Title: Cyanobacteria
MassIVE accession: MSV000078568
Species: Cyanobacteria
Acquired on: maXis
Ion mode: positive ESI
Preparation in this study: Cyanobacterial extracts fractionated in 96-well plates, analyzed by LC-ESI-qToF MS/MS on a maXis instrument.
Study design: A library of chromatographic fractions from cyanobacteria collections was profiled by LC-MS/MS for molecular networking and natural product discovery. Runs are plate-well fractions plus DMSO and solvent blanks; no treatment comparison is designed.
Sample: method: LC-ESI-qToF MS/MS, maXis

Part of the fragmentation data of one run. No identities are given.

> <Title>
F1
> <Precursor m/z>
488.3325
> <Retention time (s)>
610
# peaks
136.116 7;
166.092 8;
226.941 10;
389.291 7;
421.305 7;
477.846 13;
485.855 8;
486.359 11;
486.507 10;
488.332 100

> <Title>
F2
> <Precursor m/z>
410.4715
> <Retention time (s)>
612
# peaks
154.096 13;
169.016 13;
200.053 11;
211.026 11;
214.260 13;
266.203 11;
348.244 11;
371.162 15;
393.401 11;
410.471 100

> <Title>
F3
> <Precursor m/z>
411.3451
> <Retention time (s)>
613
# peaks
100.113 3;
109.066 3;
113.131 3;
135.112 3;
146.120 3;
161.004 3;
336.175 4;
367.296 3;
409.383 3;
411.343 100

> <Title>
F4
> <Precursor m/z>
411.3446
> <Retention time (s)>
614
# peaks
119.093 1;
221.955 1;
251.174 1;
379.336 1;
391.338 2;
393.329 1;
397.349 1;
409.314 1;
409.349 1;
411.345 100

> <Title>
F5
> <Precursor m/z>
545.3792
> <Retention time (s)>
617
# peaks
99.082 9;
135.008 9;
203.099 12;
279.178 8;
353.322 9;
459.284 12;
477.219 8;
543.095 9;
543.376 11;
545.379 100

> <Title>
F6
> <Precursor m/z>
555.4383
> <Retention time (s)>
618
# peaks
158.963 9;
204.108 7;
226.956 7;
282.318 8;
286.308 7;
304.272 10;
320.189 7;
493.152 7;
525.321 8;
555.438 100

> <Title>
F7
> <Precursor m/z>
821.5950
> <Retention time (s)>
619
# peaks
158.966 15;
386.969 10;
466.562 8;
468.537 8;
494.565 15;
495.302 11;
495.564 9;
663.400 9;
818.577 9;
821.595 100

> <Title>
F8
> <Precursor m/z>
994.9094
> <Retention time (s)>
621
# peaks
226.952 3;
522.596 100;
523.599 38;
524.599 10;
566.900 3;
994.900 8

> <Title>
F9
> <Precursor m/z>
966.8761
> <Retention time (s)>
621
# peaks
226.951 12;
251.158 8;
362.929 8;
494.564 100;
495.297 40;
495.565 27;
496.303 10;
496.564 8;
522.594 25;
523.597 8

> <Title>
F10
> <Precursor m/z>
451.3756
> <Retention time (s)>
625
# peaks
123.037 7;
135.116 7;
187.007 6;
225.097 7;
315.857 6;
387.227 8;
405.261 6;
413.263 6;
449.338 14;
451.373 100

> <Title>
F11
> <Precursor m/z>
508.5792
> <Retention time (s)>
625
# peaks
196.114 4;
256.264 11;
284.289 7;
297.099 5;
318.338 4;
360.329 6;
457.767 5;
465.319 4;
467.808 5;
508.577 100

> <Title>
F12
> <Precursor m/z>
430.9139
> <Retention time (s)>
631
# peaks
158.964 19;
226.952 100;
246.919 7;
252.878 7;
294.942 10;
362.926 14;
397.353 10;
398.341 9;
429.328 9;
429.378 15

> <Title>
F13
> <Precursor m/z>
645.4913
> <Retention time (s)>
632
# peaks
158.963 17;
226.957 11;
249.056 10;
365.309 10;
387.280 10;
589.394 10;
611.448 12;
640.463 11;
643.296 11;
645.489 100

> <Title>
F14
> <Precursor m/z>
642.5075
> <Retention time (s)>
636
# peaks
226.951 10;
257.114 7;
294.163 7;
305.172 7;
383.208 6;
398.920 7;
472.911 7;
639.389 8;
640.165 7;
642.505 100

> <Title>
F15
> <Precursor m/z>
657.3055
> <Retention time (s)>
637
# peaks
252.874 15;
320.847 12;
495.570 12;
539.235 17;
540.233 16;
541.217 12;
557.263 12;
585.275 29;
586.285 16;
657.299 100

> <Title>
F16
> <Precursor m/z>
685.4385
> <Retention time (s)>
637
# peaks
158.966 14;
205.200 11;
226.947 12;
274.089 9;
343.007 10;
360.136 12;
362.927 14;
498.899 9;
683.372 13;
685.430 100

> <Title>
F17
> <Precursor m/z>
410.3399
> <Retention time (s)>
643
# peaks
159.085 4;
164.148 4;
270.190 6;
276.949 5;
310.179 5;
313.254 5;
337.762 5;
352.175 6;
396.377 5;
410.341 100

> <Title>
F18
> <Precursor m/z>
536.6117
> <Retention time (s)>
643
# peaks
96.047 9;
226.945 9;
254.289 10;
264.924 10;
453.300 8;
469.336 8;
489.799 11;
534.375 8;
534.551 8;
536.610 100

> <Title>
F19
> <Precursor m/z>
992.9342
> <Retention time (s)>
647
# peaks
226.949 26;
320.865 10;
362.932 12;
430.909 14;
480.557 9;
494.569 10;
522.595 100;
523.599 29;
855.822 9;
992.944 11

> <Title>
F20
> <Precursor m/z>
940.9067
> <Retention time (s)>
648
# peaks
226.950 9;
322.793 8;
362.925 9;
466.543 10;
494.562 9;
522.592 100;
523.599 52;
524.596 9;
656.629 8;
702.875 10

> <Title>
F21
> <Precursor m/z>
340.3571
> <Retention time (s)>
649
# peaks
115.093 4;
128.106 5;
152.147 4;
181.171 4;
198.176 4;
254.246 6;
269.306 4;
321.317 6;
338.337 18;
340.356 100

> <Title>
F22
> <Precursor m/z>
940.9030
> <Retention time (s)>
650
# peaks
90.975 15;
226.955 30;
362.921 11;
441.288 8;
466.535 8;
522.593 100;
523.593 70;
524.598 16;
525.607 10;
770.854 9

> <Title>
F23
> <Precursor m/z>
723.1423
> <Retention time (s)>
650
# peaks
226.947 42;
447.894 17;
466.532 11;
685.432 100;
686.434 23;
719.817 13;
720.505 15;
721.454 17;
721.518 33;
723.136 39

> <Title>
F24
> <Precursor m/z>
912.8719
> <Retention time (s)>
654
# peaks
226.946 33;
362.919 19;
430.929 10;
480.551 10;
494.565 100;
495.566 55;
496.571 11;
497.566 15;
522.594 22;
566.889 11

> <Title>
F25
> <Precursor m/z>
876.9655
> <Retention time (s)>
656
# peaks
469.364 3;
522.596 100;
523.598 40;
524.603 12

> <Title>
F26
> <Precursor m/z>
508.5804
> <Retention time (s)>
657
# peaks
158.965 7;
284.295 8;
284.332 7;
407.213 6;
441.295 11;
442.300 8;
443.302 7;
469.365 48;
470.368 10;
508.581 100

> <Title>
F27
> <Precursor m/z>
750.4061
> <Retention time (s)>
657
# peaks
226.952 4;
693.341 8;
709.381 100;
710.386 46;
710.494 4;
711.382 53;
711.484 5;
712.388 16;
713.390 8;
747.856 4

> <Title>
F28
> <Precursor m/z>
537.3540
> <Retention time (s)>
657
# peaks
143.090 14;
336.921 17;
441.294 21;
469.366 100;
470.370 52;
471.380 16;
471.793 17;
487.388 19;
535.404 15;
537.346 16

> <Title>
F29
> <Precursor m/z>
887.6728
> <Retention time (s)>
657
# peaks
226.952 27;
441.298 100;
442.299 40;
443.308 16;
466.536 47;
467.432 9;
467.538 12;
469.367 50;
470.372 20;
887.665 14

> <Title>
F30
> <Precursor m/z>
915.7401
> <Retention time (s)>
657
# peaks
158.964 14;
441.296 15;
466.537 13;
469.365 100;
470.366 53;
471.371 13;
494.565 90;
495.567 21;
522.603 15;
915.729 19

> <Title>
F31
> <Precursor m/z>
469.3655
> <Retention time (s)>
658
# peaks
116.055 3;
466.534 71;
467.289 4;
467.537 65;
467.783 3;
469.366 100

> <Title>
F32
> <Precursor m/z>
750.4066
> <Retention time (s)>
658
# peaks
693.349 8;
709.382 100;
710.383 37;
711.379 42;
712.384 26;
713.389 6

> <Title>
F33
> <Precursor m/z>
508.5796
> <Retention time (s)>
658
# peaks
256.261 4;
284.295 7;
306.893 4;
441.297 23;
442.302 6;
469.366 28;
470.366 9;
506.521 4;
506.567 6;
508.581 100

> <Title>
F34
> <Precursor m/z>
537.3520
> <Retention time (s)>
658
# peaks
185.893 14;
252.889 14;
441.295 37;
469.365 100;
470.373 42;
492.554 16;
529.352 17;
534.427 13;
535.433 13;
537.353 22

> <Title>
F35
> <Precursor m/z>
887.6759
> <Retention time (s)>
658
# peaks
226.951 17;
438.494 11;
441.297 100;
442.302 19;
465.393 13;
466.534 49;
467.533 20;
468.537 8;
469.361 29;
522.598 9

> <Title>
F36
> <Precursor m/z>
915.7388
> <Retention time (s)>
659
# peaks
226.953 21;
469.364 47;
470.365 15;
471.375 8;
494.567 100;
495.568 36;
496.568 11;
508.581 9;
522.602 11;
664.935 9

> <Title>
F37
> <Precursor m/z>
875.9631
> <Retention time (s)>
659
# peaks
226.951 14;
430.910 10;
434.347 7;
442.304 8;
486.508 9;
522.594 100;
523.600 9;
523.661 7;
609.352 8;
812.605 7

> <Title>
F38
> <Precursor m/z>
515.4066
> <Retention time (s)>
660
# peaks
100.079 8;
147.043 7;
149.053 9;
206.089 7;
226.953 11;
243.940 7;
441.295 7;
449.334 8;
513.386 9;
515.407 100

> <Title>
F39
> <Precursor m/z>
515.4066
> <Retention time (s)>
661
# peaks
107.994 7;
179.998 7;
184.888 6;
226.952 14;
236.093 7;
441.297 7;
442.306 8;
489.820 9;
513.274 7;
515.406 100

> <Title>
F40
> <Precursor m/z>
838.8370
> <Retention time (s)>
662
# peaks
226.950 100;
294.939 13;
362.920 25;
430.918 24;
441.296 15;
566.889 42;
634.877 22;
702.868 36;
770.853 13;
838.825 18

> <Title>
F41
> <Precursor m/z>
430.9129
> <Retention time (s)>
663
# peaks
158.964 11;
226.951 100;
227.951 6;
228.953 6;
294.936 7;
393.344 6;
412.381 4;
428.257 7;
429.217 4;
429.370 5

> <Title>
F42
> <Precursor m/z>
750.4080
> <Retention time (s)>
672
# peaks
709.382 100;
710.384 39;
711.380 50;
712.382 15;
713.386 4

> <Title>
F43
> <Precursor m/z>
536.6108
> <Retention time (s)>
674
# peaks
158.961 13;
184.909 10;
284.297 12;
453.794 9;
469.361 12;
471.791 9;
492.546 10;
533.335 9;
533.465 10;
536.611 100

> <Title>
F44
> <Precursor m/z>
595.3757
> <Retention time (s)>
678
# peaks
158.967 9;
226.952 27;
362.928 21;
375.228 9;
388.845 13;
456.838 11;
538.303 40;
539.305 25;
540.313 15;
595.375 100

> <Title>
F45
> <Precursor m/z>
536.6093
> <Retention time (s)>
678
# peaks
226.949 11;
272.990 7;
469.354 9;
470.362 8;
492.539 7;
533.343 8;
533.832 12;
534.541 11;
534.587 8;
536.610 100

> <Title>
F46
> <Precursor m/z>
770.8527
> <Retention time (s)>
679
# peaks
158.962 24;
226.950 100;
362.926 54;
417.007 19;
430.915 83;
498.897 73;
566.890 41;
634.879 46;
635.879 17;
702.865 18

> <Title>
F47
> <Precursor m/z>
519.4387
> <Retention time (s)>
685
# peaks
270.316 1;
519.438 100

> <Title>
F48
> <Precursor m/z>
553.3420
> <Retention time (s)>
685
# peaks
226.953 5;
282.313 4;
385.163 6;
441.211 11;
497.276 100;
498.280 25;
499.287 9;
550.627 9;
551.618 6;
553.344 5

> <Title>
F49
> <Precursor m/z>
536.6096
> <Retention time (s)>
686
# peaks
270.311 8;
453.788 8;
469.360 8;
471.210 8;
492.547 9;
504.301 8;
520.590 7;
534.408 8;
534.827 11;
536.606 100

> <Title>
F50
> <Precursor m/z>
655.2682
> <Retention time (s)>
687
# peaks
158.966 16;
467.203 18;
519.442 61;
520.451 14;
567.231 17;
595.247 29;
596.251 23;
597.250 28;
619.296 15;
655.272 100

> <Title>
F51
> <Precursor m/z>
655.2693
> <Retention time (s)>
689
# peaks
158.958 12;
226.952 12;
495.193 13;
519.441 16;
559.262 10;
595.241 16;
596.246 13;
597.245 18;
651.400 9;
655.266 100

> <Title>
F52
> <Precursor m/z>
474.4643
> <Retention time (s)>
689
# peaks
301.819 9;
335.282 13;
336.931 9;
376.231 9;
460.319 9;
471.331 12;
472.113 13;
472.371 17;
472.492 59;
474.465 100

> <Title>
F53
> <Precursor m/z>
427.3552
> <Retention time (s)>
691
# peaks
158.961 20;
171.095 9;
226.950 100;
245.107 8;
273.148 9;
294.936 9;
358.152 10;
397.374 11;
424.775 9;
425.227 11

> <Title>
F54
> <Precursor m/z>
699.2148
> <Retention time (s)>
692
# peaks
158.964 26;
226.948 35;
430.918 36;
459.218 18;
620.294 13;
639.199 34;
640.199 14;
641.198 16;
642.201 20;
699.218 100

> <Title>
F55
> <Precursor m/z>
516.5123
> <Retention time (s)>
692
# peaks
184.890 28;
226.953 32;
243.945 34;
306.233 36;
447.424 28;
474.467 52;
475.473 28;
479.335 30;
514.531 100;
516.507 58

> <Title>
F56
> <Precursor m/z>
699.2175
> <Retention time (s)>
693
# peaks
158.963 12;
226.950 21;
430.912 17;
459.218 8;
620.296 19;
639.196 43;
640.201 12;
641.195 21;
642.200 22;
699.215 100

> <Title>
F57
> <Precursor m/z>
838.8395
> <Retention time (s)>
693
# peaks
158.962 7;
158.982 8;
226.951 100;
305.178 7;
362.926 9;
430.914 15;
431.921 8;
566.883 13;
634.871 13;
702.858 15

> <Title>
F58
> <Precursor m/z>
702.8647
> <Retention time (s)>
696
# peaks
158.962 24;
226.951 70;
362.926 31;
430.914 100;
431.918 20;
498.903 23;
566.892 44;
700.219 18;
701.213 48;
702.873 18

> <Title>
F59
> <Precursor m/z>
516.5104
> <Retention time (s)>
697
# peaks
180.987 44;
224.116 44;
226.948 100;
243.944 56;
262.862 38;
347.068 41;
430.923 63;
474.290 39;
514.533 88;
516.511 89

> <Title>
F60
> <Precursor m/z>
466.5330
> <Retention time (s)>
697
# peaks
96.082 2;
160.908 3;
226.950 9;
341.359 3;
350.234 2;
362.919 3;
423.403 3;
424.928 3;
464.518 5;
466.534 100
